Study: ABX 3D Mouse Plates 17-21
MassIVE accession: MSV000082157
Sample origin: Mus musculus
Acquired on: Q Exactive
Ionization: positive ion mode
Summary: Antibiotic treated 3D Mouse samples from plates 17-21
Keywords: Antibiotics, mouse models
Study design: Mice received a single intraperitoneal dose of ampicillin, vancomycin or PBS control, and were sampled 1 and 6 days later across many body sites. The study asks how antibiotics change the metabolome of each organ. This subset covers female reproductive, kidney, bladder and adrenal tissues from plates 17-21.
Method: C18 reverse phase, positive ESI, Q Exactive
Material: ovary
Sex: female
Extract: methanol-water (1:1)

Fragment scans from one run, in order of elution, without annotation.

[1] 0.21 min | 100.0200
> 70 %: 82.0138. 30–70 %: 58.9982, 77.0085. 10–30 %: 59.9409. ≤ 10 %: 58.9331, 95.0188, 57.9352, 58.9537, 88.0042, 59.9990, 72.9374, 83.0140, 59.9307, 78.0094, 89.0020, 97.0092.

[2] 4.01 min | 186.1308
> 70 %: 79.0212, 122.9645, 93.0366, 163.1147. 30–70 %: 55.9349, 88.0217, 127.0325, 163.9402, 90.9477, 105.9349, 61.0107. 10–30 %: 145.1043, 75.0263, 145.9806, 84.9598, 154.9537, 181.9505, 117.9596, 123.9453, 95.0158, 140.9986, 55.0034.

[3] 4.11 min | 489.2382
> 70 %: 369.1945. 30–70 %: 269.1058, 387.2035. 10–30 %: 229.0752, 489.2455, 351.1830, 443.2317. ≤ 10 %: 370.1985, 333.1744, 251.0957, 184.9467, 152.9687.

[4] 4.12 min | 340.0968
> 70 %: 285.0776, 267.0677. 30–70 %: 55.9350. 10–30 %: 229.0524, 90.9476, 245.0468. ≤ 10 %: 165.9709, 266.0616, 71.9294, 212.2400, 74.8827, 67.0545, 87.9558, 84.0612.

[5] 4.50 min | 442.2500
> 70 %: 323.1466, 353.1571. 30–70 %: 169.0474, 96.0181, 367.1723, 355.1744, 354.1635, 269.1373, 97.0263. 10–30 %: 221.1160, 188.0290, 324.1490, 368.1786. ≤ 10 %: 225.1106, 325.1658, 209.1174, 170.0516, 335.1466, 222.1200, 424.2388, 249.1481, 235.2847.

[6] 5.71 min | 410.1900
> 70 %: 189.0054. 30–70 %: 174.9901, 158.9946, 213.0429. 10–30 %: 247.0478, 203.0226, 131.0009, 185.0101, 369.1581, 170.9952, 116.9842, 155.0508, 157.0163, 83.0622.

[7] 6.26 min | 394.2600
> 70 %: 394.2639. ≤ 10 %: 364.7333, 368.3112, 350.9593.

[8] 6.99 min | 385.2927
> 70 %: 385.2925. 10–30 %: 324.3266. ≤ 10 %: 184.0744, 91.9113.

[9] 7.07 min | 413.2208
> 70 %: 311.1887. 30–70 %: 293.1782. 10–30 %: 367.2161, 312.1924. ≤ 10 %: 329.1982, 294.1833, 293.2090, 56.9653.

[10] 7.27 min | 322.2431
> 70 %: 322.2428. 30–70 %: 95.0854. 10–30 %: 83.0858, 165.1275, 69.0704, 109.1013, 97.1013, 135.1172, 299.7872, 81.0699, 105.0699, 79.0547, 91.9090, 136.8212, 151.1116, 164.1201.

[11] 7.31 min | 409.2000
> 70 %: 335.1663. 10–30 %: 333.1506, 336.1693. ≤ 10 %: 331.1350, 409.2021, 72.9374, 255.0670, 237.0564, 334.1608, 283.1144, 351.1605, 90.9477, 146.9737.

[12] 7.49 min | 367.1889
> 70 %: 303.1459. 30–70 %: 174.9900, 189.0058, 173.0108, 321.1566, 116.9719. 10–30 %: 177.0052, 158.9951, 116.9844, 285.1367, 185.0105, 339.1680, 145.0158, 181.0520, 304.1501, 131.0002, 191.0217, 170.9955, 187.0257. ≤ 10 %: 302.1502, 275.2010, 157.0157.

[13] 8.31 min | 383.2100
> 70 %: 191.0009. 30–70 %: 205.0165, 176.9850, 341.1791, 187.0057. 10–30 %: 172.9909, 201.0226, 339.1654, 342.1822, 192.0033. ≤ 10 %: 132.9955, 229.0526, 215.0386, 144.9957, 197.0626, 159.0120, 206.0195, 155.0177, 345.6781, 142.9804, 330.6958, 202.0275.

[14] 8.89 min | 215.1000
> 70 %: 151.9398, 133.9296. 10–30 %: 150.9414. ≤ 10 %: 149.9405, 132.9306, 74.0967, 174.9561, 131.9307, 97.0128, 78.9513, 78.0913.

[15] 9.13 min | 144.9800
> 70 %: 121.9661. 10–30 %: 62.9294, 103.9555. ≤ 10 %: 144.9821.

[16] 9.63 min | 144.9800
> 70 %: 121.9660. 10–30 %: 62.9294, 103.9555. ≤ 10 %: 144.9822, 120.9652.

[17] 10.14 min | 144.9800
> 70 %: 121.9661. 10–30 %: 62.9294, 103.9556. ≤ 10 %: 144.9823.

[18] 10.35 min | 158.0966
> 70 %: 158.0962. 10–30 %: 90.9766. ≤ 10 %: 102.0917, 117.9597.

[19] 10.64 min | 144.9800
> 70 %: 121.9661. 10–30 %: 62.9294, 103.9555. ≤ 10 %: 144.9820.

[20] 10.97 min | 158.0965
> 70 %: 158.0965. 30–70 %: 90.9765. ≤ 10 %: 102.0912.

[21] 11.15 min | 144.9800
> 70 %: 121.9661. 10–30 %: 62.9295, 103.9555. ≤ 10 %: 144.9821.
